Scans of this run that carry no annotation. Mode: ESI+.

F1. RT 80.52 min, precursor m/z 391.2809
STRONG (above 25% of base peak):
113.0497 148.9814 279.1058
MEDIUM (5-25%):
167.0548 261.1085 373.3008 374.3157
WEAK (below 5%):
294.3457 319.2977 331.2151

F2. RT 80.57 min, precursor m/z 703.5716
STRONG (above 25% of base peak):
183.9774 685.4871
MEDIUM (5-25%):
364.2796 365.2461
WEAK (below 5%):
339.2910 340.2386 390.3784 391.3129 686.5673

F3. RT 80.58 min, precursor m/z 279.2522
STRONG (above 25% of base peak):
124.1114 138.1269 139.1222 150.1268 153.1376 164.1423 207.1841 222.1951 236.2106 279.2546

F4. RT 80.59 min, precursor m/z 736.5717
STRONG (above 25% of base peak):
184.0723 185.0759
MEDIUM (5-25%):
186.0765
WEAK (below 5%):
736.5662

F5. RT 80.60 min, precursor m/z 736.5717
STRONG (above 25% of base peak):
183.9956 184.9781
MEDIUM (5-25%):
185.9542 718.6084
WEAK (below 5%):
552.5211 662.6317 663.4617 676.6310 701.6514 719.6288

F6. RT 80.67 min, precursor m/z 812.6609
STRONG (above 25% of base peak):
183.9795 753.6619 794.6387
MEDIUM (5-25%):
184.9824 627.5861 671.5929 754.6802
WEAK (below 5%):
728.6382 752.7260 795.5907

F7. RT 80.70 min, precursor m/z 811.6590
STRONG (above 25% of base peak):
184.0369 752.6318
MEDIUM (5-25%):
670.7788 753.5646 793.7505
WEAK (below 5%):
185.0201 617.9548 628.6746 751.7150 794.7150

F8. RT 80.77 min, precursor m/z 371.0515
STRONG (above 25% of base peak):
195.0298 259.1662 328.9997 353.2421 355.0858
MEDIUM (5-25%):
129.1339 147.1018 241.1723 310.9657 354.2136

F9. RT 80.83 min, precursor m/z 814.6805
STRONG (above 25% of base peak):
183.9720 796.6473
MEDIUM (5-25%):
184.9817 673.4948 771.4391
WEAK (below 5%):
629.5959 754.5667 755.6174 756.6188 795.7791

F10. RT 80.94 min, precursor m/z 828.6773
STRONG (above 25% of base peak):
183.9844 769.4484
MEDIUM (5-25%):
572.5386 588.4875 687.6846 770.5256 811.0018
WEAK (below 5%):
185.0113 645.4987 785.5302

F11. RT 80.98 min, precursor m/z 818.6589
STRONG (above 25% of base peak):
184.0110
MEDIUM (5-25%):
184.9427 548.6617 574.5721 664.6528 678.6545 760.8130 761.7098 801.7019 802.6276

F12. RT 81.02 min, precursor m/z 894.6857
STRONG (above 25% of base peak):
835.6143
MEDIUM (5-25%):
183.9827 579.6349 593.5203 597.5916 621.5623 711.6738 809.5972 836.6453 877.8536

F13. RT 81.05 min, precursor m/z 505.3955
STRONG (above 25% of base peak):
445.3573 487.4163 488.4166
MEDIUM (5-25%):
323.3310 364.0930 428.0838 429.2017 447.2532 448.2488 459.4899

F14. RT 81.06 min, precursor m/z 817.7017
STRONG (above 25% of base peak):
183.9564
MEDIUM (5-25%):
184.9493 186.0743 799.7120
WEAK (below 5%):
798.7980 817.6973

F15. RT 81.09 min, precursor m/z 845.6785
STRONG (above 25% of base peak):
183.9813
MEDIUM (5-25%):
184.9962 827.6331 828.7692
WEAK (below 5%):
186.0538 574.6924 704.6641 770.0503

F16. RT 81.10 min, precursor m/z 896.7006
STRONG (above 25% of base peak):
184.0565 599.5345 879.7618
MEDIUM (5-25%):
551.6992 597.6122 601.6851 623.4608 837.7222 861.6853 878.8132

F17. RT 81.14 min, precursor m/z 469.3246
STRONG (above 25% of base peak):
329.1788 409.2170 411.2556 451.3392 452.3666
MEDIUM (5-25%):
351.1772 391.2484 412.2154 426.9885 433.4929

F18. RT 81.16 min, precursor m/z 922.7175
STRONG (above 25% of base peak):
837.7633 905.7417
MEDIUM (5-25%):
577.5890 607.7961 608.5193 621.5187 623.6421 625.7587 649.5969 904.6979

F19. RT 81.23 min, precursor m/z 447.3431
STRONG (above 25% of base peak):
141.0540 289.0669 307.1293
MEDIUM (5-25%):
85.1066 99.0862
WEAK (below 5%):
149.0249 429.3978 431.1222

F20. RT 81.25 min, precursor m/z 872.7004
STRONG (above 25% of base peak):
183.9999 575.4780 599.4998 855.6807
MEDIUM (5-25%):
185.0494 573.5337 577.4780 601.5834 837.8899
WEAK (below 5%):
854.2246

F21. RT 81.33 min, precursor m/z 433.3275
STRONG (above 25% of base peak):
98.9837 149.0224
MEDIUM (5-25%):
208.9515 210.9485
WEAK (below 5%):
109.1008

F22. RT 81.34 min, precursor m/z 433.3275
STRONG (above 25% of base peak):
127.0507 141.0339 275.0728 289.0760 293.1972 320.8521 322.8582 415.3300
MEDIUM (5-25%):
99.0743 307.1825

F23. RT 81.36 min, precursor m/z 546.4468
STRONG (above 25% of base peak):
447.3045 528.4711 529.4052
MEDIUM (5-25%):
310.2878 473.2078 485.4489 486.2798 488.4883 511.4301 530.4592

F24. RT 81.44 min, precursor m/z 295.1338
STRONG (above 25% of base peak):
237.0566 238.2345 277.1140
MEDIUM (5-25%):
221.1602 222.1578 235.1903 251.1399 252.1925 253.1236 278.2953

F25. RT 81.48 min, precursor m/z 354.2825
STRONG (above 25% of base peak):
103.0432 175.0568 337.2185
MEDIUM (5-25%):
336.3412

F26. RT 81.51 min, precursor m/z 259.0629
STRONG (above 25% of base peak):
199.0394 216.1989 216.9698 241.1718
MEDIUM (5-25%):
175.1007 186.1975 201.1365 203.1819 215.1125 231.1852

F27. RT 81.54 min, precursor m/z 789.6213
STRONG (above 25% of base peak):
183.9775
MEDIUM (5-25%):
185.0090 648.5565 649.4635 731.5968 747.5542 771.7025
WEAK (below 5%):
730.5945 746.6436 772.6460

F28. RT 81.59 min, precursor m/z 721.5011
STRONG (above 25% of base peak):
184.0323 661.4805 703.5814
MEDIUM (5-25%):
185.0208 483.4225 537.5452 597.5544 645.5603 647.5060 663.5712

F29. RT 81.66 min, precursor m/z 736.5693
STRONG (above 25% of base peak):
184.0721
MEDIUM (5-25%):
185.0756 186.0764

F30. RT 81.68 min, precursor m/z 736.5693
STRONG (above 25% of base peak):
183.9612 184.9887
MEDIUM (5-25%):
185.9362 718.6434
WEAK (below 5%):
498.4044 551.6343 663.5068 678.4960 701.5398 719.6042

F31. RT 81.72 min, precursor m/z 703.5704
STRONG (above 25% of base peak):
183.9889 685.5172
MEDIUM (5-25%):
364.2205 365.2054
WEAK (below 5%):
339.2646 340.2757 390.3048 391.4043 686.5425

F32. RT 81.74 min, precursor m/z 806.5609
STRONG (above 25% of base peak):
184.0099 665.6161 682.7151 747.4484 748.5782
MEDIUM (5-25%):
420.3384 446.4134 623.4692 683.6476 788.7177

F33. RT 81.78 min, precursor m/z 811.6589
STRONG (above 25% of base peak):
183.9772 752.5834
MEDIUM (5-25%):
538.5824 753.5497 793.6973
WEAK (below 5%):
184.8777 537.5552 552.5808 618.0245 751.5906

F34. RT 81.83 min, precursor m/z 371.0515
STRONG (above 25% of base peak):
259.1337 328.9078 353.2452 355.1194
MEDIUM (5-25%):
128.9633 146.9545 195.0409 241.1250 294.9455 311.0087

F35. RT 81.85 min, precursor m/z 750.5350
STRONG (above 25% of base peak):
184.0720 387.2867
MEDIUM (5-25%):
185.0756 266.2820 361.2711 364.2585 386.2750 626.5793
WEAK (below 5%):
609.5214 707.4882

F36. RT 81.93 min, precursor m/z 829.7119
STRONG (above 25% of base peak):
183.9769 689.6255
MEDIUM (5-25%):
184.9234 771.5411 812.6362
WEAK (below 5%):
770.6448 772.6683 813.8770

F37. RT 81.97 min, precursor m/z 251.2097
STRONG (above 25% of base peak):
154.1670 191.0954 194.1638 233.2018
MEDIUM (5-25%):
124.0909 139.1814 153.1732 192.1674 193.1579 234.2439

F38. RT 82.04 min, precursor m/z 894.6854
STRONG (above 25% of base peak):
835.6122
MEDIUM (5-25%):
184.0355 711.6102 809.7075 836.5710 877.7126
WEAK (below 5%):
549.4947 597.5846 876.9260

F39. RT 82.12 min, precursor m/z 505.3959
STRONG (above 25% of base peak):
445.1943 446.4546 447.3350 487.3735 488.2863
MEDIUM (5-25%):
364.2959 393.2530 432.2149 469.3673 496.8826

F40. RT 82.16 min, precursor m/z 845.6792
STRONG (above 25% of base peak):
184.0010
MEDIUM (5-25%):
184.9550 827.6826 828.8031
WEAK (below 5%):
185.9936 548.5004 574.5549 660.8615 786.5529

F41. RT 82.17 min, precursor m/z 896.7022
STRONG (above 25% of base peak):
183.9704 599.4839 837.6912 879.7308
MEDIUM (5-25%):
575.6252 597.5328 601.5641 711.6597 811.5437 878.7104

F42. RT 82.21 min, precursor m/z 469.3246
STRONG (above 25% of base peak):
329.0804 411.2854 451.3806 452.3488
MEDIUM (5-25%):
170.9740 330.1382 409.3504 423.1159 426.5077 433.5254

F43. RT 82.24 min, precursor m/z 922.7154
STRONG (above 25% of base peak):
837.7686 905.8701
MEDIUM (5-25%):
577.6127 607.5257 649.6230 862.9622 863.6820 904.6637
WEAK (below 5%):
635.7369 864.6277

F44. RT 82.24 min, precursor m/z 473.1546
STRONG (above 25% of base peak):
116.9673 195.0346 237.0812
MEDIUM (5-25%):
103.0748 305.0927 361.1538 417.2155
WEAK (below 5%):
134.9778 167.1528

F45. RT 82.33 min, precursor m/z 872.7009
STRONG (above 25% of base peak):
183.9895 575.4938 855.6760
MEDIUM (5-25%):
573.4694 599.4719 601.5029 837.7701
WEAK (below 5%):
185.0579 577.5327 608.5162

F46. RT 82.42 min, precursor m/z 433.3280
STRONG (above 25% of base peak):
98.9837 149.0224
MEDIUM (5-25%):
208.9518 210.9486
WEAK (below 5%):
212.9472 320.9185 322.9137 433.3302

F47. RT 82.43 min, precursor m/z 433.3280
STRONG (above 25% of base peak):
85.0710 127.0475 141.1736 275.0974 289.0471 293.1497 320.8963 322.8653 415.3627
MEDIUM (5-25%):
148.9347

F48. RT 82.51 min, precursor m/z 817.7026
STRONG (above 25% of base peak):
184.0001
MEDIUM (5-25%):
184.9833 185.9404 799.7283
WEAK (below 5%):
758.5725 817.7129

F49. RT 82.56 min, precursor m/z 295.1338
STRONG (above 25% of base peak):
106.8864 109.0998 111.0423 123.0794 139.1276 235.1796 237.1932 253.1000 277.1897 295.1365

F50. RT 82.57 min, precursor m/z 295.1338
STRONG (above 25% of base peak):
237.0927 277.2156
MEDIUM (5-25%):
222.2358 223.2691 235.1811 236.1928 238.2234 251.3159 252.1744 253.1938

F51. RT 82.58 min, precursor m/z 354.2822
STRONG (above 25% of base peak):
103.0750 175.0722 337.2470
MEDIUM (5-25%):
336.3623

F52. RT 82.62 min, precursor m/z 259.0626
STRONG (above 25% of base peak):
199.1589 202.1284 213.1133 217.0623 241.1957 242.0990
MEDIUM (5-25%):
177.1935 185.0760 214.1715 216.1703

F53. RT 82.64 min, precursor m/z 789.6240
STRONG (above 25% of base peak):
184.0025
MEDIUM (5-25%):
184.9957 648.6798 649.5883 731.5273 747.5540 771.7515
WEAK (below 5%):
730.7264 746.4677 771.0941

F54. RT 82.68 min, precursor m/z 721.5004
STRONG (above 25% of base peak):
184.0120 185.0619 597.5850 661.5116 703.5885
MEDIUM (5-25%):
479.4510 483.4020 547.3459 685.4507 704.5265

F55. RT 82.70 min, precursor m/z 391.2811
STRONG (above 25% of base peak):
113.0768 148.9731 279.0933
MEDIUM (5-25%):
71.0694 167.0356 261.1063 373.3698 374.2112
WEAK (below 5%):
331.1913 333.3133

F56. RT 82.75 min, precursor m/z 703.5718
STRONG (above 25% of base peak):
183.9883 685.6156
MEDIUM (5-25%):
340.2722 364.2316 365.2103
WEAK (below 5%):
339.3417 390.2485 391.3263 643.5410 686.6189

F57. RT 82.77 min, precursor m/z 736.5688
STRONG (above 25% of base peak):
184.0722 185.0757
MEDIUM (5-25%):
186.0764

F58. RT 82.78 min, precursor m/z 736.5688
STRONG (above 25% of base peak):
184.0247 185.0258
MEDIUM (5-25%):
186.0464 663.5582 718.6968
WEAK (below 5%):
498.5359 612.6066 676.4418 701.6112 719.5991

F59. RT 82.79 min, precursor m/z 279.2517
STRONG (above 25% of base peak):
124.1114 138.1269 139.1222 150.1268 153.1376 164.1423 207.1842 222.1952 236.2105 279.2557

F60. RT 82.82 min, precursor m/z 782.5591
STRONG (above 25% of base peak):
184.0077 723.5238 724.5848
MEDIUM (5-25%):
523.5234 537.4877 599.5945 641.6641 764.7129
WEAK (below 5%):
509.5028 722.6495

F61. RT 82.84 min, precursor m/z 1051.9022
STRONG (above 25% of base peak):
795.7523
MEDIUM (5-25%):
767.6379 769.8954 794.6367 991.9369 1033.9242 1034.9424
WEAK (below 5%):
666.7900 797.6450 992.6156

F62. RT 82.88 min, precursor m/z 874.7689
STRONG (above 25% of base peak):
575.4861 577.4906 601.4985 603.5377 857.7621
MEDIUM (5-25%):
184.0033 576.4805 839.7952 856.7185
WEAK (below 5%):
815.3665

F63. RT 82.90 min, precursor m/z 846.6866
STRONG (above 25% of base peak):
183.9808 550.5765 574.5576 576.5641 830.7131
MEDIUM (5-25%):
185.0400 548.4865 575.4566 602.6197 829.7167

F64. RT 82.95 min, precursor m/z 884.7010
STRONG (above 25% of base peak):
184.0034 866.7695
MEDIUM (5-25%):
600.4338 602.6046 622.5551 628.6246 799.7570 825.6176 826.6400 867.7817

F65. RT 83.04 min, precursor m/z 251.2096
STRONG (above 25% of base peak):
154.0755 191.0878 193.1634 233.1230 234.1294
MEDIUM (5-25%):
124.1084 139.0539 179.1012 180.2114 194.0665

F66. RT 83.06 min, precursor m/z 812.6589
STRONG (above 25% of base peak):
183.9608 753.5654
MEDIUM (5-25%):
185.0168 627.6177 671.6453 728.5536 754.5969 794.7411 795.6311
WEAK (below 5%):
769.4080

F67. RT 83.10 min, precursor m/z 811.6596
STRONG (above 25% of base peak):
183.9904 752.5648 793.6270
MEDIUM (5-25%):
184.8866 751.6941 753.5927
WEAK (below 5%):
628.6108 670.7345 726.7061 794.6051

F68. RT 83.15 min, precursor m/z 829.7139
STRONG (above 25% of base peak):
184.0001 689.6501
MEDIUM (5-25%):
185.0791 771.4823 812.7357
WEAK (below 5%):
770.5878 772.4803 813.7137

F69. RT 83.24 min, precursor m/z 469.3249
STRONG (above 25% of base peak):
329.1643 409.3055 451.3113 452.4289
MEDIUM (5-25%):
330.1778 339.1980 381.3378 410.4544 411.3612 460.7809

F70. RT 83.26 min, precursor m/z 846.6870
STRONG (above 25% of base peak):
183.9832 549.4480 573.4635 575.5720 829.7417
MEDIUM (5-25%):
185.0591 547.5412 601.5534 787.5251 828.6277

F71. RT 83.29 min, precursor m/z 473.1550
STRONG (above 25% of base peak):
195.0347 237.0812
MEDIUM (5-25%):
103.0747 116.9672 361.1545 417.2164
WEAK (below 5%):
100.1115

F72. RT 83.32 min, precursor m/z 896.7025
STRONG (above 25% of base peak):
183.9826 599.5394 837.6168 879.7424
MEDIUM (5-25%):
551.4552 597.4249 601.6101 811.7056 838.7629 878.7335

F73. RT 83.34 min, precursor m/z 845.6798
STRONG (above 25% of base peak):
184.0532
MEDIUM (5-25%):
185.0096 827.8281 828.7913
WEAK (below 5%):
186.1315 548.6045 574.6566 786.5847

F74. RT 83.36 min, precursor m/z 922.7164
STRONG (above 25% of base peak):
837.6925
MEDIUM (5-25%):
575.5840 577.5590 625.5304 649.6036 905.0125 905.8894
WEAK (below 5%):
607.5347 686.5430 838.5769

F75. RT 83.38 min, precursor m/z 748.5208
STRONG (above 25% of base peak):
364.2483 385.2386
MEDIUM (5-25%):
184.0169 607.6680 730.6505
WEAK (below 5%):
266.3190 388.3144 705.5807

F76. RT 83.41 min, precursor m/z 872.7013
STRONG (above 25% of base peak):
184.0052 855.7665
MEDIUM (5-25%):
573.5198 575.4868 599.5348 601.4688 855.1190
WEAK (below 5%):
504.3153 577.4453 837.7693

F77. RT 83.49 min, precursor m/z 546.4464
STRONG (above 25% of base peak):
447.3341 528.4047 529.3398
MEDIUM (5-25%):
156.1079 446.4828 486.1923 487.4646 488.3966 511.2938 530.1520

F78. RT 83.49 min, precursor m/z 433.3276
STRONG (above 25% of base peak):
98.9837 149.0223
MEDIUM (5-25%):
208.9515 210.9485
WEAK (below 5%):
433.3305

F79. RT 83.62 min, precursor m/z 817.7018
STRONG (above 25% of base peak):
184.0408
MEDIUM (5-25%):
185.0209 799.6763
WEAK (below 5%):
185.9969 676.6548

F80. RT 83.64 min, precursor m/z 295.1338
STRONG (above 25% of base peak):
235.1094 237.1064 277.1735
MEDIUM (5-25%):
222.1591 223.2425 238.2490 251.1849 252.2560 253.2001 278.1849

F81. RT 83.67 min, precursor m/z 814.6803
STRONG (above 25% of base peak):
183.9836
MEDIUM (5-25%):
184.9509 673.5500 771.5295 796.6953
WEAK (below 5%):
629.5618 755.5742 756.6184 797.3590

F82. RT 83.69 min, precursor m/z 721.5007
STRONG (above 25% of base peak):
183.9290 597.4054 703.6501
MEDIUM (5-25%):
185.0433 479.4545 537.5197 552.6459 580.5748 661.4540 662.3844

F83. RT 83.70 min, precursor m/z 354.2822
STRONG (above 25% of base peak):
103.0263 175.0259 337.1644
MEDIUM (5-25%):
336.2740

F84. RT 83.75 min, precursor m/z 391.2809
STRONG (above 25% of base peak):
113.1154 148.9441 260.9932 279.0822
MEDIUM (5-25%):
167.0288 331.2096 373.3388
WEAK (below 5%):
251.0068 278.2281 374.3399

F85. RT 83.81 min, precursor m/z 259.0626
STRONG (above 25% of base peak):
199.1371 200.0925 202.2155 217.0786 241.1429 242.2029
MEDIUM (5-25%):
151.0457 162.1775 215.0974 216.1125

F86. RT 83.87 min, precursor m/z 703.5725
STRONG (above 25% of base peak):
183.9845 685.5677
MEDIUM (5-25%):
364.2233 365.1801 686.5926
WEAK (below 5%):
339.3204 340.3078 390.2482 391.3433 645.5392

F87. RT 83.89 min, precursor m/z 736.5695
STRONG (above 25% of base peak):
184.0720
MEDIUM (5-25%):
185.0756 186.0763

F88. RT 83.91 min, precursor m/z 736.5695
STRONG (above 25% of base peak):
184.0290 184.9732
MEDIUM (5-25%):
185.9940 663.5208 676.5908 701.6562 718.6514
WEAK (below 5%):
437.3375 551.4732 719.6028

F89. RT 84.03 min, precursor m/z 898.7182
STRONG (above 25% of base peak):
599.5317 601.5468 881.7733
MEDIUM (5-25%):
183.9974 603.6666 863.8344 880.8462
WEAK (below 5%):
577.4731 597.6197 600.5021

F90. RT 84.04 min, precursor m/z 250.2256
STRONG (above 25% of base peak):
138.1006 153.0880 178.0978 179.1298 190.1313 193.1255 232.2047
MEDIUM (5-25%):
140.0999 192.1657 233.2275

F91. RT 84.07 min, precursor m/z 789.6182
STRONG (above 25% of base peak):
184.0354
MEDIUM (5-25%):
185.0142 648.6281 649.5775 731.5875 747.5287 771.6704
WEAK (below 5%):
186.0746 729.7710 730.6777

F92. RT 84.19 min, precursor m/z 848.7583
STRONG (above 25% of base peak):
184.0721
MEDIUM (5-25%):
185.0755 186.0764 549.4834 551.4995 575.4993 577.5146
WEAK (below 5%):
95.0850 109.1006 124.9991

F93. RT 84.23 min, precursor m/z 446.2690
STRONG (above 25% of base peak):
428.3378 429.1937 430.1256
MEDIUM (5-25%):
329.1881 341.9841 370.2014 386.1824 387.3471 404.4387 411.2261

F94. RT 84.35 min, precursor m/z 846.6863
STRONG (above 25% of base peak):
184.0146 576.5318 830.7327
MEDIUM (5-25%):
184.9964 548.5322 549.5382 550.5817 573.5188 574.5093 575.5128

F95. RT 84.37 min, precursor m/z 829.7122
STRONG (above 25% of base peak):
183.9891 689.6304
MEDIUM (5-25%):
184.9981 771.6019 812.7804
WEAK (below 5%):
574.5391 770.5142 787.7333 813.6959

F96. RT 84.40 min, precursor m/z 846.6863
STRONG (above 25% of base peak):
183.9789 575.5189
MEDIUM (5-25%):
184.8227 547.5475 549.5287 573.5027 601.6624 828.9662 829.7114
WEAK (below 5%):
661.7170

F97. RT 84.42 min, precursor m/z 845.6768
STRONG (above 25% of base peak):
183.9941
MEDIUM (5-25%):
184.9468 827.7581 828.7838
WEAK (below 5%):
185.9881 548.6467 574.6486 660.6047 704.6884 785.5725

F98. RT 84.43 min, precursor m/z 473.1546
STRONG (above 25% of base peak):
195.0350 237.0814
MEDIUM (5-25%):
103.0749 116.9675 361.1547 417.2170
WEAK (below 5%):
134.9781 167.1535 305.0910 319.1075

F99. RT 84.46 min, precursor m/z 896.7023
STRONG (above 25% of base peak):
183.9436 599.5417 837.6582 879.7240
MEDIUM (5-25%):
551.5259 597.6038 713.7399 811.6188 836.6956 878.8159

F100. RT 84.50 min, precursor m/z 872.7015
STRONG (above 25% of base peak):
183.9864 855.7355
MEDIUM (5-25%):
573.4571 575.5056 599.5302 601.5345
WEAK (below 5%):
185.0617 504.3808 577.6229 608.4388

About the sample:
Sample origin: Mus musculus
Strain: C57BL/6J
Method: LC-MS/MS lipidomics, HSS T3 column, Velos Orbitrap, positive mode
Material: lung
Data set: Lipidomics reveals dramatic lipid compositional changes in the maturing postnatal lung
